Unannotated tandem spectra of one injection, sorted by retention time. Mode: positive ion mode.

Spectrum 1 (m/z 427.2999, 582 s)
(90.975 28),(101.068 5),(123.047 5),(174.055 4),(179.130 5),(183.062 4),(185.974 5),(190.900 9),(201.167 4),(213.039 4),(216.918 4),(226.954 26),(233.034 5),(237.105 3),(252.130 4),(254.112 5),(261.065 4),(290.983 7),(295.118 4),(302.160 5),(311.180 3),(315.114 4),(326.931 3),(337.172 5),(339.135 4),(340.116 4),(357.063 3),(360.963 4),(361.002 4),(367.169 7),(395.203 5),(408.219 5),(425.139 4),(425.250 12),(425.364 6),(427.303 100)

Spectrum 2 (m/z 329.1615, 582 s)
(87.978 8),(90.976 24),(100.118 5),(105.004 10),(121.103 7),(137.058 4),(137.142 5),(138.064 9),(149.059 21),(155.063 5),(158.965 32),(162.027 5),(163.124 4),(174.101 6),(175.147 4),(181.787 10),(183.059 22),(188.976 7),(190.901 6),(197.082 22),(205.006 4),(207.122 17),(208.974 5),(209.114 8),(259.086 5),(271.145 5),(283.156 14),(284.156 7),(289.087 5),(296.217 6),(297.164 6),(299.204 5),(327.143 8),(327.173 13),(327.247 11),(329.160 100)

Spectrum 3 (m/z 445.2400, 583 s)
(99.042 3),(100.108 5),(107.969 3),(123.038 3),(140.044 3),(159.022 4),(165.063 4),(172.011 4),(181.039 3),(181.079 3),(209.110 5),(226.952 8),(237.106 4),(259.002 4),(287.107 3),(303.158 4),(308.957 4),(310.127 4),(313.160 4),(315.093 10),(324.325 5),(331.942 5),(334.108 3),(343.147 4),(352.387 4),(353.226 5),(358.190 6),(369.217 4),(389.166 7),(399.240 13),(409.279 5),(443.139 3),(443.238 4),(443.302 8),(443.336 41),(445.236 100)

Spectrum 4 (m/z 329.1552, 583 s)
(87.968 5),(90.976 33),(105.002 10),(123.040 10),(139.074 7),(149.061 10),(156.950 5),(158.964 24),(164.116 5),(165.119 13),(166.094 6),(173.105 8),(181.086 8),(183.059 6),(191.014 6),(197.078 14),(203.057 6),(203.153 6),(207.117 8),(224.097 6),(241.166 8),(248.109 6),(253.104 7),(258.997 7),(261.142 6),(269.126 8),(283.152 8),(292.303 8),(295.152 6),(297.136 8),(303.129 8),(311.202 7),(326.964 5),(327.175 9),(327.251 14),(329.156 100)

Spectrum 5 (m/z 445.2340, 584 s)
(90.978 10),(97.072 4),(101.073 2),(121.069 3),(148.010 2),(170.027 2),(177.050 2),(180.073 3),(195.970 5),(196.109 2),(197.081 2),(226.950 2),(243.942 2),(251.122 4),(259.014 2),(263.952 2),(264.957 3),(277.048 2),(282.116 2),(295.162 3),(315.097 2),(316.098 2),(331.949 6),(333.213 2),(334.113 2),(337.998 2),(386.897 2),(388.064 2),(389.175 2),(390.007 3),(399.182 2),(399.241 4),(442.238 2),(443.227 8),(443.337 24),(445.237 100)

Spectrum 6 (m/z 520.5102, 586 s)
(80.948 8),(87.028 9),(90.977 9),(91.063 8),(101.068 15),(157.087 15),(185.110 8),(195.973 9),(216.927 15),(217.955 12),(221.115 9),(236.967 10),(252.270 10),(263.957 9),(264.262 100),(265.275 28),(266.275 9),(270.316 8),(277.988 10),(282.281 22),(288.117 8),(296.984 11),(326.995 8),(351.171 10),(353.160 8),(374.913 8),(375.177 8),(452.413 9),(495.825 10),(502.496 11),(512.282 8),(517.235 9),(517.339 16),(518.334 11),(519.008 9),(520.513 71)

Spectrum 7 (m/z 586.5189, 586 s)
(134.999 7),(173.977 7),(184.893 6),(189.120 5),(195.974 7),(196.968 10),(216.921 9),(244.973 7),(253.925 9),(254.050 6),(268.265 7),(280.302 6),(285.932 6),(289.134 7),(298.306 12),(299.312 5),(303.234 5),(321.173 7),(322.021 5),(352.893 7),(368.952 5),(375.209 6),(380.056 6),(398.834 6),(424.828 6),(457.242 6),(494.905 9),(540.917 5),(566.556 22),(567.555 11),(583.267 12),(583.385 9),(583.479 6),(583.547 7),(584.564 19),(586.513 100)

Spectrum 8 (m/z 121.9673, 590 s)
(82.065 10),(121.966 100)

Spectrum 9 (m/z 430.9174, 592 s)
(90.977 20),(105.004 4),(147.062 5),(158.962 9),(161.018 7),(164.917 6),(169.047 5),(179.068 6),(186.998 5),(191.017 7),(210.025 10),(218.923 6),(221.053 7),(226.952 100),(227.085 5),(227.960 5),(228.225 4),(237.979 5),(241.111 9),(273.108 5),(280.959 4),(292.120 5),(294.934 6),(296.970 5),(297.001 5),(303.823 5),(311.299 6),(318.879 5),(339.175 5),(357.136 7),(364.993 5),(365.134 12),(415.242 6),(428.347 6),(429.282 52),(429.311 27)

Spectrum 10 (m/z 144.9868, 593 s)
(121.966 100),(123.963 5),(131.962 12)

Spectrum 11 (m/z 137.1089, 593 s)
(81.070 8),(96.088 10),(97.075 5),(109.077 12),(137.108 100)

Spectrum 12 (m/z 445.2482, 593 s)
(90.977 22),(104.007 14),(107.967 17),(123.038 10),(123.078 10),(135.036 9),(145.933 10),(161.105 8),(179.055 16),(195.971 21),(226.946 13),(235.090 15),(237.109 11),(238.957 11),(243.941 11),(250.132 10),(255.123 12),(259.007 16),(263.954 16),(275.034 10),(301.133 9),(301.156 9),(311.016 10),(315.091 16),(359.177 11),(362.276 12),(371.160 15),(373.224 9),(385.350 9),(389.162 17),(399.221 33),(399.304 16),(401.200 12),(443.230 43),(443.283 17),(443.334 100)

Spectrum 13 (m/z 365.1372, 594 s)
(85.868 1),(90.955 1),(90.977 9),(121.099 1),(123.041 1),(139.131 1),(158.963 5),(162.009 1),(162.998 1),(195.102 1),(195.968 1),(203.123 1),(219.020 1),(221.108 1),(226.860 1),(226.923 1),(226.953 12),(227.957 2),(237.001 1),(251.125 1),(252.869 1),(256.256 1),(271.164 1),(295.171 1),(306.168 1),(363.156 1),(363.218 4),(365.135 100)

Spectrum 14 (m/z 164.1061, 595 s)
(82.064 4),(84.046 6),(107.062 9),(121.076 9),(122.068 7),(123.061 8),(124.086 100),(125.069 6),(148.086 19),(150.113 5)

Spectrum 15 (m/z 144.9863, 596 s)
(121.965 100),(131.961 14)

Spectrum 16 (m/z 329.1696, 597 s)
(90.975 100),(120.980 32),(124.087 24),(147.008 15),(149.049 15),(152.962 16),(157.085 14),(158.964 47),(183.065 38),(184.210 24),(191.005 24),(192.038 21),(207.125 64),(209.917 14),(213.978 36),(215.130 24),(223.017 14),(232.892 20),(242.869 24),(245.115 16),(253.126 24),(270.103 18),(271.171 34),(281.035 14),(283.155 17)

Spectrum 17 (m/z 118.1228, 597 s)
(117.066 11),(117.953 5),(117.981 4),(118.063 7),(118.084 16),(118.122 100)

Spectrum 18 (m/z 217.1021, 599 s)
(80.947 16),(82.945 6),(90.974 10),(117.069 4),(148.011 3),(157.025 3),(173.985 4),(175.087 3),(217.103 100)

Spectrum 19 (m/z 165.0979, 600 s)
(122.089 4),(124.086 100),(125.081 16),(148.087 8),(149.082 4)

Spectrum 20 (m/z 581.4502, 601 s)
(124.083 15),(133.084 14),(141.050 12),(178.216 21),(186.124 16),(198.122 20),(200.114 30),(226.953 24),(243.936 22),(256.973 20),(265.276 13),(281.268 19),(282.280 15),(285.932 15),(290.279 14),(299.198 23),(300.206 20),(309.112 16),(309.190 12),(317.877 12),(327.183 12),(327.226 42),(331.957 16),(345.238 12),(365.152 12),(399.933 30),(438.025 14),(489.956 14),(516.962 12),(559.360 12),(560.309 12),(579.169 12),(579.301 18),(579.338 16),(579.886 18),(581.447 100)

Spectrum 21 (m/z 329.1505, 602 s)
(82.947 10),(90.976 100),(103.001 9),(137.061 17),(138.061 11),(149.052 12),(158.947 16),(158.965 27),(183.064 27),(191.009 9),(192.899 11),(195.972 14),(197.076 24),(200.924 9),(207.127 29),(220.141 11),(223.143 12),(242.845 8),(249.143 8),(255.113 27),(262.920 27),(268.159 8),(273.113 10),(273.137 16),(283.158 13),(286.987 12),(327.128 12),(327.172 14),(327.213 14),(327.256 9)

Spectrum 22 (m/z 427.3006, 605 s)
(82.946 5),(90.944 5),(90.977 15),(106.964 6),(121.062 6),(138.128 6),(158.960 5),(179.069 6),(190.018 6),(190.904 4),(191.021 7),(217.075 4),(223.093 7),(226.950 30),(231.034 6),(236.061 4),(253.063 5),(255.115 5),(258.020 9),(258.958 5),(261.031 6),(282.162 4),(293.001 7),(295.147 5),(303.946 5),(315.120 6),(337.905 5),(362.929 5),(380.904 4),(384.954 5),(386.985 4),(425.021 7),(425.154 9),(425.195 9),(425.215 11),(427.300 100)

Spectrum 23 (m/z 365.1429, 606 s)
(90.977 49),(123.041 11),(129.042 12),(147.013 15),(158.963 41),(162.996 8),(163.073 12),(170.027 8),(176.007 8),(179.066 8),(181.081 6),(193.076 8),(195.972 12),(226.952 100),(227.957 19),(229.004 7),(232.066 9),(243.101 13),(252.859 6),(252.882 6),(298.021 6),(298.071 8),(305.169 10),(319.969 8),(363.133 13),(363.163 9),(363.211 8),(363.293 16)

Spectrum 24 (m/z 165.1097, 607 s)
(83.046 4),(83.058 6),(106.066 5),(123.094 4),(124.029 5),(124.087 100),(124.127 5),(125.064 10),(125.082 12),(148.087 4),(149.077 5),(165.111 43)

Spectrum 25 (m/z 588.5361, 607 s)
(81.029 5),(123.042 5),(157.129 5),(158.968 10),(163.002 5),(166.109 5),(181.121 6),(191.013 5),(195.969 10),(213.981 8),(216.924 7),(233.020 6),(249.115 6),(281.130 5),(284.261 5),(300.948 6),(303.958 6),(315.158 5),(321.924 7),(323.104 5),(326.267 6),(331.948 7),(353.004 5),(353.738 5),(368.948 6),(404.933 5),(426.926 9),(477.198 5),(494.897 6),(496.902 5),(521.167 5),(558.161 5),(585.472 13),(585.502 25),(586.496 19),(588.539 100)

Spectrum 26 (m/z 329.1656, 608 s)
(90.973 91),(93.029 20),(97.097 39),(124.088 33),(124.985 26),(137.055 25),(137.093 24),(148.008 30),(149.060 100),(156.069 21),(158.961 82),(165.112 30),(181.081 46),(190.901 25),(191.006 30),(191.046 29),(191.897 32),(193.007 22),(193.030 23),(195.146 23),(195.948 23),(195.971 20),(197.031 28),(197.079 47),(199.993 21),(207.117 52),(212.879 61),(213.956 32),(213.987 33),(244.021 31),(255.118 36),(270.294 21),(284.900 33),(293.216 36),(302.199 18),(327.164 39)

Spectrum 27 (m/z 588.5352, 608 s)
(126.971 6),(137.049 6),(147.011 4),(148.008 5),(195.970 12),(213.017 5),(226.953 7),(235.966 16),(246.137 5),(247.091 5),(255.927 6),(295.145 5),(318.973 6),(336.932 5),(337.108 4),(365.139 5),(368.941 6),(383.200 5),(391.903 5),(417.150 5),(418.994 5),(423.216 6),(470.176 5),(471.960 5),(494.894 5),(496.937 6),(497.884 5),(499.907 5),(500.001 6),(543.360 6),(548.538 7),(585.484 45),(586.410 5),(586.445 7),(586.487 27),(588.538 100)

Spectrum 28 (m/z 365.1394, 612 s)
(90.978 14),(91.018 1),(91.981 1),(116.076 1),(123.041 2),(133.978 1),(137.067 1),(158.964 8),(159.013 1),(159.959 1),(174.047 1),(190.170 1),(193.105 1),(195.059 1),(195.976 1),(197.050 1),(226.904 1),(226.950 10),(227.951 1),(228.955 1),(228.990 1),(231.065 1),(231.948 1),(235.969 1),(236.968 1),(237.089 1),(244.157 1),(251.050 1),(295.008 1),(296.993 1),(298.977 1),(305.177 1),(309.145 1),(363.218 3),(365.136 100)

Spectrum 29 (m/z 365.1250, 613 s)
(87.977 6),(90.977 76),(158.019 6),(158.964 44),(160.038 8),(163.072 6),(171.074 8),(183.046 7),(189.043 8),(193.081 6),(195.090 5),(206.992 7),(207.941 7),(211.098 7),(213.978 8),(218.000 6),(226.950 100),(227.949 6),(228.956 5),(229.005 4),(240.960 7),(260.164 5),(265.103 8),(283.133 8),(289.178 6),(295.894 4),(296.156 6),(297.137 6),(308.117 7),(321.157 10),(321.866 5),(363.090 6),(363.155 8),(363.201 7)

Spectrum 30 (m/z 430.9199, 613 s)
(87.976 11),(90.958 5),(90.976 23),(101.060 7),(126.932 5),(139.068 5),(157.016 5),(158.936 4),(158.966 16),(168.035 4),(184.892 5),(195.973 5),(208.904 7),(217.108 4),(217.934 7),(222.959 6),(226.914 11),(226.950 100),(229.009 5),(233.070 5),(235.958 5),(263.949 5),(297.207 5),(299.036 5),(303.087 7),(313.127 5),(316.971 5),(321.143 7),(351.183 8),(366.143 5),(389.012 5),(428.309 9),(429.279 30),(429.318 29),(429.371 5),(429.413 6)

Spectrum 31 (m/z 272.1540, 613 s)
(78.976 7),(107.085 5),(109.100 8),(130.068 8),(135.002 25),(145.104 8),(148.084 16),(155.997 6),(157.018 6),(173.111 6),(189.112 14),(203.062 7),(204.950 7),(204.978 7),(213.117 7),(214.064 6),(226.110 11),(226.978 6),(230.135 53),(231.069 11),(231.124 24),(232.123 8),(232.145 8),(239.127 9),(240.230 7),(255.117 6),(270.246 9),(270.281 27),(272.151 100)

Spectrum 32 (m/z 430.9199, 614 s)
(90.975 9),(120.986 6),(125.066 5),(135.091 5),(147.081 4),(152.007 4),(158.962 29),(170.032 7),(216.931 4),(226.950 100),(227.958 10),(365.144 6),(367.218 5),(428.313 18),(429.282 23)

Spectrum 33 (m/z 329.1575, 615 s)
(80.026 8),(87.978 7),(90.977 34),(133.085 7),(138.065 9),(146.906 9),(148.009 6),(170.030 8),(175.954 7),(197.079 16),(207.127 44),(212.885 10),(215.097 8),(219.993 5),(225.109 12),(240.263 10),(240.867 7),(273.112 13),(283.131 8),(327.074 5),(327.155 19),(327.341 9),(329.155 100)

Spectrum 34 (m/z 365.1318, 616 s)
(90.947 1),(90.977 10),(123.039 1),(135.079 1),(147.014 1),(147.079 1),(151.015 1),(151.099 1),(155.061 1),(158.962 8),(159.965 1),(162.999 1),(184.890 1),(191.014 1),(206.875 1),(226.950 14),(232.202 1),(235.128 1),(244.108 1),(253.141 1),(265.124 1),(277.098 1),(277.189 1),(298.970 1),(308.165 1),(322.152 1),(322.960 1),(324.161 1),(360.964 1),(363.177 1),(363.212 2),(365.135 100)

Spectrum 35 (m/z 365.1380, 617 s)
(87.046 1),(90.977 7),(128.955 1),(149.054 1),(153.050 1),(158.963 10),(170.212 1),(191.071 1),(193.081 1),(195.064 1),(195.978 1),(202.898 1),(219.132 1),(221.049 1),(226.891 1),(226.950 11),(229.083 1),(231.062 1),(233.152 1),(235.965 1),(237.109 2),(243.101 2),(251.107 1),(280.149 1),(293.129 1),(297.100 2),(298.072 1),(298.978 1),(299.993 1),(309.165 1),(363.143 1),(363.182 1),(363.214 2),(363.262 1),(365.136 100)

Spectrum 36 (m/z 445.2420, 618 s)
(101.074 2),(148.087 3),(158.965 2),(159.023 2),(165.058 3),(170.030 4),(175.954 3),(177.086 4),(179.066 4),(181.086 3),(210.955 3),(243.947 3),(255.008 3),(263.960 5),(264.959 3),(275.041 3),(276.695 2),(277.135 2),(295.162 5),(297.130 3),(303.111 3),(315.042 3),(315.189 4),(333.111 3),(379.023 2),(399.244 3),(399.937 3),(408.111 2),(412.866 5),(440.973 3),(441.306 3),(442.323 3),(443.233 9),(443.298 16),(443.333 19),(445.238 100)

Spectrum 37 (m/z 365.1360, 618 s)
(80.948 1),(90.977 7),(107.966 1),(123.082 1),(158.962 4),(160.012 1),(165.096 1),(173.026 1),(189.051 1),(191.030 1),(191.068 1),(196.052 1),(202.995 1),(219.023 1),(226.950 10),(228.956 1),(229.005 1),(235.955 1),(239.127 1),(243.095 1),(265.131 1),(277.140 1),(279.160 1),(289.089 1),(296.989 1),(298.966 1),(333.163 1),(360.262 1),(363.114 1),(363.146 1),(363.185 2),(365.135 100)

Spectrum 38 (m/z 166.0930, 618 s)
(84.044 4),(124.086 56),(125.070 4),(125.085 7),(148.086 6),(166.097 100)

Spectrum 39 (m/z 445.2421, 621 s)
(87.976 3),(90.973 4),(99.046 4),(100.096 5),(148.011 4),(151.981 4),(152.951 4),(172.977 4),(177.043 4),(179.070 14),(184.891 5),(195.041 7),(195.969 18),(237.149 3),(243.935 3),(249.181 4),(260.032 3),(263.956 10),(273.213 4),(275.954 4),(295.154 4),(305.172 4),(331.895 5),(331.945 17),(357.196 4),(375.102 3),(376.937 4),(389.169 8),(399.238 12),(399.935 5),(413.178 3),(425.114 3),(443.266 8),(443.296 13),(443.336 33),(445.237 100)

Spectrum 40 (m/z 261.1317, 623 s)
(80.946 5),(90.973 15),(105.006 5),(126.028 37),(132.062 4),(147.979 5),(158.966 7),(175.104 7),(177.113 5),(190.124 5),(191.904 6),(195.969 4),(214.984 5),(261.130 100)

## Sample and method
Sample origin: Homo sapiens
Acquired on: impact
Study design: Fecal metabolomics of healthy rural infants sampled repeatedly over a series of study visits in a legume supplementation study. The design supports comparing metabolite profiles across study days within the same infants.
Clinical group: healthy
Time: day 12
Material: feces
Method: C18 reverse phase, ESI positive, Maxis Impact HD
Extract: ethanol-water (9:1)
Project: Malawi Legume Study
